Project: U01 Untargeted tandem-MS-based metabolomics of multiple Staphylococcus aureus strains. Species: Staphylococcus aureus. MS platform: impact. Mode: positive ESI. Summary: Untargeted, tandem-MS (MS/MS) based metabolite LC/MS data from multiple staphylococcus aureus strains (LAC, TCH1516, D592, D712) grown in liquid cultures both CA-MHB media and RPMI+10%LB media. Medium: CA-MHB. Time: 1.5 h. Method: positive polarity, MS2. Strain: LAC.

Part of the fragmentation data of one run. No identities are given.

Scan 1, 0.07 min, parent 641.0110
peakList <- data.frame(mz = c(603.021, 602.015, 582.023, 540.019, 531.007, 413.104, 245.130, 90.976),
  intensity = c(26, 100, 30, 31, 20, 21, 21, 28))

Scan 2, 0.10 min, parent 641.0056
peakList <- data.frame(mz = c(637.997, 619.948, 602.021, 543.158, 538.011, 519.010, 390.835, 346.860, 333.971, 314.822, 274.937, 129.053),
  intensity = c(33, 34, 100, 30, 40, 37, 28, 31, 35, 36, 32, 41))

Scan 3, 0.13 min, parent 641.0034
peakList <- data.frame(mz = c(641.009, 602.017, 541.872, 455.976, 424.023, 373.977, 265.946, 176.066),
  intensity = c(72, 100, 31, 34, 32, 45, 36, 33))

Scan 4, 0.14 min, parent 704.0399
peakList <- data.frame(mz = c(695.953, 685.986, 645.001, 644.006, 623.020, 622.015, 621.916, 602.017, 536.846, 460.815, 306.937, 305.849, 290.958),
  intensity = c(5, 6, 25, 100, 5, 11, 5, 7, 8, 6, 6, 6, 7))

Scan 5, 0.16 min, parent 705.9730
peakList <- data.frame(mz = c(685.978, 646.002, 645.007, 644.908, 644.103, 644.009, 643.892, 608.892, 603.031, 602.029, 582.018, 406.463, 246.762, 225.090, 84.068),
  intensity = c(6, 8, 13, 6, 7, 100, 17, 5, 6, 18, 6, 7, 6, 5, 5))

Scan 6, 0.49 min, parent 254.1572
peakList <- data.frame(mz = c(254.159, 196.116, 195.109, 194.127, 168.119, 167.116, 125.070, 122.090, 110.070, 98.058),
  intensity = c(7, 13, 100, 5, 3, 27, 17, 4, 6, 10))

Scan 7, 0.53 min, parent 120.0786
peakList <- data.frame(mz = c(118.067, 117.054, 105.071, 104.047, 103.099, 103.058, 103.043, 102.046, 93.064, 92.074, 92.052, 91.059, 80.039, 78.042, 77.033),
  intensity = c(20, 6, 6, 24, 3, 100, 99, 22, 8, 7, 10, 67, 4, 4, 32))

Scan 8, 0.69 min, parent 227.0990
peakList <- data.frame(mz = c(209.089, 182.096, 181.093, 153.099, 125.067, 84.041),
  intensity = c(7, 8, 100, 7, 36, 13))

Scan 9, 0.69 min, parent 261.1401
peakList <- data.frame(mz = c(245.136, 234.121, 227.109, 209.098, 197.124, 181.107, 166.057, 156.074, 143.113, 136.084, 132.098, 111.070, 110.068, 102.052, 93.040, 86.092, 84.042, 83.058),
  intensity = c(4, 3, 22, 10, 6, 7, 4, 6, 6, 3, 4, 3, 100, 4, 5, 8, 19, 5))

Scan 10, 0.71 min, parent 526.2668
peakList <- data.frame(mz = c(526.272, 509.267, 508.266, 455.236, 438.212, 437.203, 419.210, 419.185, 409.208, 397.222, 391.201, 340.186, 251.158, 228.117, 228.095, 227.116, 209.123, 209.077, 187.086, 187.055, 181.127, 181.105, 181.081, 169.083, 169.059, 169.034, 166.067, 166.039, 156.096, 156.059, 138.055, 111.087, 111.058, 110.085, 110.055, 86.107),
  intensity = c(58, 8, 29, 4, 5, 20, 7, 7, 12, 7, 10, 6, 5, 12, 11, 100, 15, 14, 10, 11, 6, 4, 5, 4, 4, 4, 4, 4, 9, 6, 4, 5, 5, 76, 62, 5))

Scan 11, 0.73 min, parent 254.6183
peakList <- data.frame(mz = c(234.110, 227.106, 199.092, 195.103, 194.117, 184.116, 181.098, 178.121, 176.070, 173.090, 167.114, 166.047, 164.954, 156.066, 153.133, 146.055, 143.112, 138.066, 138.051, 130.060, 125.057, 121.071, 121.033, 120.958, 111.063, 110.065, 110.041, 108.045, 105.049, 98.063, 98.050, 95.051, 93.041, 84.033, 83.941, 81.045),
  intensity = c(7, 16, 6, 40, 9, 4, 6, 5, 6, 5, 15, 12, 6, 5, 4, 5, 7, 5, 6, 5, 7, 7, 8, 4, 6, 100, 6, 5, 4, 5, 5, 11, 11, 21, 5, 6))

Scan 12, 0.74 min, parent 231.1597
peakList <- data.frame(mz = c(229.145, 183.098, 170.093, 159.087, 143.098, 142.099, 141.095, 130.056, 125.070, 118.081, 114.104, 113.120, 113.100, 110.063, 97.077, 93.041, 87.094, 87.072, 87.034, 86.091, 86.035, 85.034),
  intensity = c(6, 3, 4, 4, 7, 17, 24, 4, 3, 3, 15, 4, 17, 4, 7, 7, 9, 3, 3, 100, 4, 7))

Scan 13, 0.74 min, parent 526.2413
peakList <- data.frame(mz = c(526.240, 509.231, 508.231, 437.195, 419.188, 409.203, 397.202, 391.192, 341.202, 251.140, 244.156, 228.106, 227.103, 223.145, 209.093, 187.063, 181.099, 169.052, 166.052, 156.069, 138.059, 111.067, 110.065, 86.091),
  intensity = c(28, 4, 13, 11, 6, 8, 4, 9, 6, 4, 4, 11, 100, 3, 18, 12, 5, 4, 4, 9, 3, 4, 75, 5))

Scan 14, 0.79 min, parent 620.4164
peakList <- data.frame(mz = c(540.039, 539.999, 539.972, 539.922, 478.043, 477.886, 473.234, 388.142, 388.078, 344.132, 326.171, 326.116, 277.113, 277.061, 259.105, 259.052, 241.087, 241.047, 231.102, 231.054, 215.152, 215.134, 215.101, 213.102, 213.047, 203.125, 203.056, 197.138, 197.104, 187.161, 187.138, 187.112, 148.070, 148.056, 148.031, 102.030),
  intensity = c(69, 53, 56, 71, 26, 25, 33, 23, 24, 23, 51, 43, 34, 23, 100, 100, 55, 45, 49, 56, 25, 22, 38, 28, 33, 26, 30, 74, 74, 27, 33, 30, 40, 38, 44, 24))

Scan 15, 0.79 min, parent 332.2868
peakList <- data.frame(mz = c(299.078, 271.088, 233.133, 219.119, 215.129, 211.093, 201.109, 201.073, 199.166, 197.118, 186.154, 185.153, 185.039, 184.105, 183.100, 171.056, 170.047, 160.080, 159.080, 158.045, 155.109, 147.067, 144.069, 142.055, 138.082, 132.071, 130.055, 129.092, 120.059, 115.045, 110.061, 102.046, 101.061, 90.048, 86.091, 84.036),
  intensity = c(4, 5, 5, 20, 7, 4, 9, 9, 5, 6, 6, 53, 4, 7, 22, 5, 62, 9, 100, 6, 4, 10, 7, 11, 4, 38, 28, 5, 11, 4, 11, 8, 6, 4, 41, 10))

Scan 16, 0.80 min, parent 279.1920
peakList <- data.frame(mz = c(137.069, 136.066, 129.093, 119.039, 118.058, 116.062, 110.061, 91.047),
  intensity = c(9, 100, 4, 30, 4, 25, 3, 20))

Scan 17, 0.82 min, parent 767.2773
peakList <- data.frame(mz = c(767.280, 749.274, 622.210, 621.224, 621.206, 603.208, 493.171, 492.171, 475.157, 474.169, 464.195, 457.148, 456.149, 405.138, 387.125, 363.143, 346.108, 345.128, 328.101, 277.115, 276.112, 259.088, 258.094, 248.117, 242.069, 241.069, 230.097, 217.065, 203.090, 199.058, 189.076, 165.091, 147.066, 130.040, 121.073, 120.071),
  intensity = c(66, 9, 11, 20, 19, 8, 16, 56, 14, 29, 7, 11, 9, 8, 9, 24, 31, 19, 12, 18, 100, 37, 50, 7, 8, 23, 18, 34, 9, 7, 13, 48, 33, 12, 6, 60))

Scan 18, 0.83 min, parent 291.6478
peakList <- data.frame(mz = c(254.133, 241.120, 240.119, 223.101, 223.042, 222.105, 215.128, 195.102, 195.063, 181.127, 177.087, 169.126, 165.126, 157.053, 139.078, 138.114, 130.092, 129.092, 129.058, 120.075, 116.063, 111.080, 110.064, 86.091, 84.074, 84.038),
  intensity = c(4, 6, 29, 4, 4, 6, 23, 7, 4, 4, 4, 11, 4, 4, 12, 3, 10, 100, 12, 4, 4, 4, 5, 3, 19, 22))

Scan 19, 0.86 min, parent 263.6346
peakList <- data.frame(mz = c(255.122, 255.083, 251.106, 244.153, 234.083, 227.098, 227.068, 223.127, 210.093, 209.095, 209.072, 181.100, 178.099, 166.045, 166.022, 147.087, 143.088, 143.041, 142.039, 142.017, 130.039, 111.078, 111.042, 111.009, 110.133, 110.101, 110.050, 110.013, 109.981, 96.039, 93.027, 86.121, 86.073, 84.104, 84.029, 83.996),
  intensity = c(6, 8, 8, 14, 11, 26, 33, 11, 8, 16, 11, 9, 6, 8, 6, 6, 8, 6, 8, 7, 6, 7, 11, 5, 6, 40, 100, 38, 9, 9, 6, 8, 6, 6, 7, 10))

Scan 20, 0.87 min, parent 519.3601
peakList <- data.frame(mz = c(277.014, 259.162, 259.053, 259.006, 243.204, 243.125, 243.049, 241.158, 241.069, 241.038, 240.992, 225.188, 225.047, 216.209, 216.063, 215.209, 215.157, 215.113, 215.059, 197.193, 197.106, 197.058, 148.108, 148.063, 148.042, 148.006, 130.094, 130.073, 130.024, 129.999, 102.086, 102.035, 102.013, 86.063, 84.068, 84.012),
  intensity = c(9, 57, 36, 54, 21, 12, 21, 39, 18, 19, 35, 13, 14, 12, 11, 99, 49, 48, 100, 45, 25, 42, 25, 10, 10, 19, 16, 9, 11, 15, 21, 11, 18, 10, 9, 9))

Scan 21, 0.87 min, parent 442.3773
peakList <- data.frame(mz = c(231.156, 231.083, 230.162, 230.052, 214.137, 213.133, 213.063, 213.028, 185.204, 185.130, 133.087, 133.053, 133.027, 86.110, 86.079),
  intensity = c(10, 9, 100, 98, 3, 31, 22, 30, 17, 12, 16, 8, 14, 6, 6))

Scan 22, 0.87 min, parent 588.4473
peakList <- data.frame(mz = c(402.290, 402.085, 385.249, 385.067, 384.274, 384.207, 384.161, 384.081, 304.191, 304.155, 304.041, 303.202, 303.123, 303.044, 286.184, 286.140, 286.089, 286.031, 285.189, 285.133, 285.102, 285.038, 275.187, 268.158, 268.099, 268.018, 259.165, 259.032, 257.048, 202.130, 202.095, 202.023, 198.039, 188.155, 187.151, 187.057),
  intensity = c(9, 10, 9, 10, 22, 15, 15, 28, 12, 8, 10, 52, 34, 49, 20, 21, 22, 24, 100, 44, 48, 94, 10, 20, 10, 15, 13, 11, 10, 55, 31, 48, 8, 9, 79, 67))

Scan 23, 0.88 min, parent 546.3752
peakList <- data.frame(mz = c(332.041, 316.155, 302.069, 298.203, 298.044, 246.152, 246.029, 245.143, 245.055, 244.998, 230.154, 230.039, 227.127, 227.040, 226.996, 217.141, 217.096, 217.068, 217.016, 215.197, 215.147, 215.092, 215.067, 204.161, 204.142, 204.109, 204.044, 203.158, 203.036, 199.124, 199.098, 199.054, 199.006, 181.107, 181.078, 119.045),
  intensity = c(3, 3, 4, 3, 4, 5, 3, 34, 14, 31, 5, 6, 14, 8, 12, 13, 8, 8, 11, 12, 6, 11, 10, 9, 7, 6, 9, 100, 100, 12, 8, 6, 9, 5, 4, 4))

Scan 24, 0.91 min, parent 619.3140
peakList <- data.frame(mz = c(558.028, 541.019, 540.015, 477.991, 476.001, 455.992, 415.980, 413.978, 393.977, 375.201, 358.166, 357.223, 357.194, 351.963, 331.956, 330.175, 263.077, 262.106, 259.097, 246.080, 245.079, 244.095, 242.149, 241.081, 231.102, 227.070, 225.125, 217.083, 199.074, 197.132, 183.149, 182.044, 181.062, 134.045, 131.117, 86.096),
  intensity = c(13, 4, 40, 14, 10, 9, 6, 6, 10, 9, 15, 4, 4, 4, 4, 3, 5, 20, 8, 14, 100, 30, 19, 5, 3, 6, 5, 40, 5, 8, 4, 5, 6, 7, 5, 8))

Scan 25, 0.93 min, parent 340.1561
peakList <- data.frame(mz = c(323.231, 323.175, 323.098, 323.032, 305.231, 305.101, 305.028, 288.223, 288.187, 288.121, 288.105, 288.076, 288.005, 287.981, 266.207, 266.162, 266.137, 266.080, 266.030, 260.131, 249.198, 249.155, 249.133, 249.101, 249.037, 249.011, 248.986, 227.031, 155.151, 155.097, 155.058, 155.031, 110.114, 110.088, 110.054, 110.018),
  intensity = c(22, 17, 20, 28, 26, 15, 27, 21, 18, 23, 18, 15, 40, 21, 26, 26, 33, 19, 35, 14, 34, 20, 23, 17, 16, 22, 20, 20, 37, 21, 16, 25, 100, 59, 41, 82))

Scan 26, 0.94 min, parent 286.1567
peakList <- data.frame(mz = c(269.143, 268.099, 267.116, 262.135, 257.129, 254.146, 240.102, 230.150, 229.150, 224.110, 223.133, 213.092, 212.111, 212.079, 206.120, 199.084, 194.078, 187.088, 183.134, 183.106, 183.083, 176.076, 166.058, 155.078, 143.111, 130.056, 129.095, 127.081, 121.077, 120.075, 120.051, 116.065, 111.073, 110.067, 93.037, 86.095),
  intensity = c(4, 21, 11, 5, 22, 4, 5, 5, 27, 4, 4, 4, 60, 4, 3, 4, 4, 6, 4, 4, 5, 4, 10, 12, 9, 5, 6, 18, 5, 52, 4, 15, 4, 100, 6, 4))

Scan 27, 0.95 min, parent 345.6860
peakList <- data.frame(mz = c(316.146, 263.141, 262.139, 245.112, 244.127, 231.058, 227.100, 226.117, 209.088, 205.096, 203.063, 202.123, 201.123, 199.107, 187.139, 187.105, 185.053, 184.115, 183.110, 174.130, 173.126, 157.096, 156.099, 155.118, 147.111, 142.120, 138.091, 130.084, 129.101, 128.105, 122.069, 116.068, 110.070, 101.067, 86.094, 84.079),
  intensity = c(6, 16, 56, 12, 9, 6, 7, 14, 7, 7, 6, 7, 37, 6, 8, 7, 23, 6, 38, 8, 100, 24, 13, 9, 42, 8, 8, 40, 59, 15, 8, 10, 20, 7, 23, 18))

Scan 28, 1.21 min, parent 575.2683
peakList <- data.frame(mz = c(487.226, 486.217, 458.223, 428.215, 374.137, 373.134, 356.109, 355.125, 345.140, 332.178, 328.112, 327.130, 310.106, 258.107, 245.095, 244.091, 243.131, 241.081, 227.100, 227.065, 226.118, 226.082, 225.121, 217.131, 217.085, 216.096, 215.137, 203.138, 199.107, 198.087, 197.127, 182.043, 171.075, 147.074, 133.059, 129.063),
  intensity = c(3, 7, 3, 5, 9, 53, 16, 4, 6, 6, 9, 4, 5, 5, 11, 100, 10, 10, 12, 3, 4, 8, 6, 4, 3, 15, 18, 5, 6, 9, 12, 5, 5, 5, 38, 12))

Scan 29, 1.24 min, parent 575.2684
peakList <- data.frame(mz = c(575.270, 486.219, 428.216, 374.137, 373.134, 356.105, 332.178, 331.158, 328.111, 314.169, 310.104, 245.125, 245.094, 244.091, 243.131, 241.079, 235.090, 227.100, 227.064, 226.083, 225.119, 217.130, 217.095, 216.097, 215.137, 203.137, 199.104, 198.086, 197.127, 182.042, 173.125, 171.075, 157.130, 147.074, 133.059, 129.063),
  intensity = c(9, 9, 14, 11, 68, 15, 5, 6, 8, 5, 5, 6, 16, 100, 8, 10, 5, 21, 6, 9, 12, 8, 6, 16, 24, 5, 6, 12, 14, 5, 4, 8, 5, 4, 33, 14))

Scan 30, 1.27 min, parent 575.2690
peakList <- data.frame(mz = c(573.283, 486.222, 459.180, 428.210, 374.138, 373.133, 356.109, 355.124, 345.143, 332.178, 331.161, 328.111, 310.107, 262.135, 245.127, 245.095, 244.122, 244.091, 243.133, 241.084, 227.101, 226.116, 226.082, 217.132, 216.097, 215.137, 211.104, 201.127, 199.072, 198.087, 197.127, 182.042, 147.074, 133.059, 129.063, 120.079),
  intensity = c(8, 10, 5, 16, 10, 41, 17, 6, 5, 5, 12, 8, 6, 5, 7, 17, 9, 100, 10, 6, 9, 6, 10, 12, 20, 19, 5, 5, 6, 13, 14, 5, 6, 37, 12, 7))

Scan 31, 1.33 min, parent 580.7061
peakList <- data.frame(mz = c(555.207, 426.159, 416.174, 343.122, 342.149, 330.201, 328.104, 300.115, 286.137, 282.107, 264.090, 262.102, 256.092, 254.113, 249.091, 246.078, 245.077, 229.116, 227.062, 217.080, 202.125, 201.121, 199.069, 185.053, 184.098, 183.149, 173.124, 171.076, 156.098, 153.063, 147.075, 141.102, 133.056, 130.047, 129.098, 102.053),
  intensity = c(5, 6, 6, 4, 4, 6, 4, 5, 8, 5, 4, 18, 8, 6, 4, 5, 9, 16, 7, 6, 10, 100, 5, 11, 4, 8, 5, 6, 9, 4, 18, 4, 6, 25, 7, 5))

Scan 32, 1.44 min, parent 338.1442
peakList <- data.frame(mz = c(326.133, 298.141, 280.131, 266.122, 249.098, 246.080, 245.075, 235.090, 227.100, 227.065, 218.084, 217.081, 200.071, 199.069, 187.106, 185.090, 182.046, 181.059, 175.092, 173.091, 172.059, 167.080, 157.094, 155.083, 148.058, 142.084, 139.085, 139.047, 136.075, 130.048, 129.100, 129.062, 127.086, 110.068, 102.053, 84.043),
  intensity = c(7, 10, 6, 5, 7, 11, 81, 7, 6, 71, 11, 78, 12, 100, 14, 6, 8, 49, 5, 7, 7, 6, 9, 13, 25, 6, 8, 13, 6, 42, 6, 6, 6, 11, 38, 32))

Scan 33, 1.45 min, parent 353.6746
peakList <- data.frame(mz = c(328.113, 261.196, 261.088, 260.195, 256.128, 246.081, 245.075, 242.185, 234.095, 233.093, 227.064, 217.081, 202.124, 201.122, 199.070, 189.074, 188.073, 181.059, 175.087, 173.091, 172.056, 170.062, 156.099, 155.080, 147.111, 141.101, 131.087, 130.084, 129.099, 128.089, 127.084, 122.059, 104.050, 102.053, 86.094, 84.078),
  intensity = c(7, 6, 20, 38, 4, 5, 35, 5, 4, 36, 26, 31, 4, 35, 28, 5, 21, 32, 25, 9, 5, 5, 8, 14, 48, 5, 4, 62, 19, 9, 100, 5, 32, 9, 8, 15))

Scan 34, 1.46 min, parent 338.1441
peakList <- data.frame(mz = c(326.131, 298.135, 246.080, 245.075, 228.068, 227.101, 227.065, 218.083, 217.081, 200.071, 199.069, 187.107, 182.063, 182.043, 181.060, 173.088, 172.056, 170.044, 169.094, 167.079, 157.095, 155.079, 153.067, 148.058, 142.085, 141.099, 139.086, 139.050, 136.039, 130.047, 129.100, 116.069, 110.069, 103.055, 102.053, 84.042),
  intensity = c(5, 8, 13, 100, 6, 9, 83, 6, 74, 12, 95, 21, 8, 7, 83, 9, 9, 8, 5, 6, 23, 13, 7, 32, 5, 5, 9, 10, 10, 44, 10, 7, 6, 5, 46, 24))

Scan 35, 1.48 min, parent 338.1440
peakList <- data.frame(mz = c(298.137, 246.079, 245.077, 235.089, 228.065, 227.065, 225.120, 218.086, 217.081, 200.071, 199.108, 199.069, 187.105, 185.090, 182.047, 181.059, 173.090, 172.060, 171.077, 170.042, 167.080, 157.095, 155.081, 154.047, 152.070, 148.059, 141.098, 139.085, 139.050, 136.039, 130.048, 129.100, 127.088, 110.067, 102.052, 84.043),
  intensity = c(7, 9, 84, 6, 6, 67, 7, 9, 100, 10, 7, 96, 11, 5, 7, 87, 11, 11, 5, 8, 6, 17, 18, 10, 5, 29, 7, 6, 7, 8, 53, 6, 5, 7, 45, 31))

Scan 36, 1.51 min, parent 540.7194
peakList <- data.frame(mz = c(444.177, 426.157, 397.170, 373.136, 346.124, 300.119, 286.136, 286.102, 285.142, 274.101, 262.102, 256.092, 245.075, 244.092, 231.095, 230.117, 229.116, 227.064, 217.082, 203.098, 202.124, 201.122, 199.071, 189.086, 185.053, 181.060, 171.075, 156.100, 147.075, 145.059, 141.100, 133.059, 130.048, 102.053, 86.093, 84.043),
  intensity = c(3, 5, 4, 4, 4, 6, 7, 4, 4, 4, 15, 8, 15, 8, 5, 4, 15, 11, 12, 6, 13, 100, 15, 7, 13, 7, 10, 10, 19, 4, 7, 3, 22, 4, 6, 6))

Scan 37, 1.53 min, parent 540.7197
peakList <- data.frame(mz = c(484.208, 343.128, 332.141, 286.137, 286.100, 282.106, 274.102, 262.103, 256.092, 254.111, 246.078, 245.075, 244.095, 231.098, 230.123, 229.116, 227.066, 217.080, 203.102, 202.127, 201.122, 199.068, 189.086, 185.054, 183.110, 181.061, 171.072, 156.099, 147.075, 145.058, 141.100, 130.048, 102.052, 86.093),
  intensity = c(3, 3, 4, 6, 5, 4, 4, 16, 9, 3, 4, 11, 4, 5, 4, 15, 6, 8, 4, 8, 100, 14, 6, 10, 4, 5, 5, 9, 16, 4, 4, 21, 6, 3))

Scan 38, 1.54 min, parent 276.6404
peakList <- data.frame(mz = c(235.121, 233.142, 232.112, 231.110, 227.114, 223.150, 213.089, 209.102, 186.091, 185.088, 178.134, 175.074, 169.132, 167.079, 143.115, 140.086, 139.084, 138.062, 136.088, 128.069, 121.083, 120.078, 111.071, 110.069, 95.054, 93.041, 86.093, 84.039, 82.062),
  intensity = c(3, 3, 4, 4, 24, 8, 5, 8, 7, 14, 4, 3, 7, 16, 8, 3, 11, 4, 3, 5, 8, 42, 14, 100, 4, 7, 4, 4, 4))

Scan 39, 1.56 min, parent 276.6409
peakList <- data.frame(mz = c(245.136, 234.119, 231.106, 228.118, 227.111, 223.158, 213.087, 209.099, 186.086, 185.091, 181.104, 178.126, 170.134, 169.125, 168.083, 167.078, 143.117, 139.083, 136.074, 128.066, 121.083, 120.079, 112.114, 111.071, 110.069, 98.059, 93.043, 83.061),
  intensity = c(3, 4, 3, 4, 16, 6, 4, 4, 5, 11, 4, 3, 4, 6, 3, 10, 5, 6, 5, 5, 5, 35, 4, 9, 100, 4, 8, 7))

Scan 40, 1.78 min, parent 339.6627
peakList <- data.frame(mz = c(322.114, 305.101, 304.103, 294.114, 259.082, 244.129, 236.084, 235.081, 218.055, 217.070, 199.070, 193.070, 190.058, 189.075, 181.056, 168.024, 165.074, 147.075, 130.049, 110.070),
  intensity = c(22, 8, 43, 11, 5, 4, 11, 100, 7, 15, 4, 7, 29, 8, 4, 4, 7, 5, 10, 7))
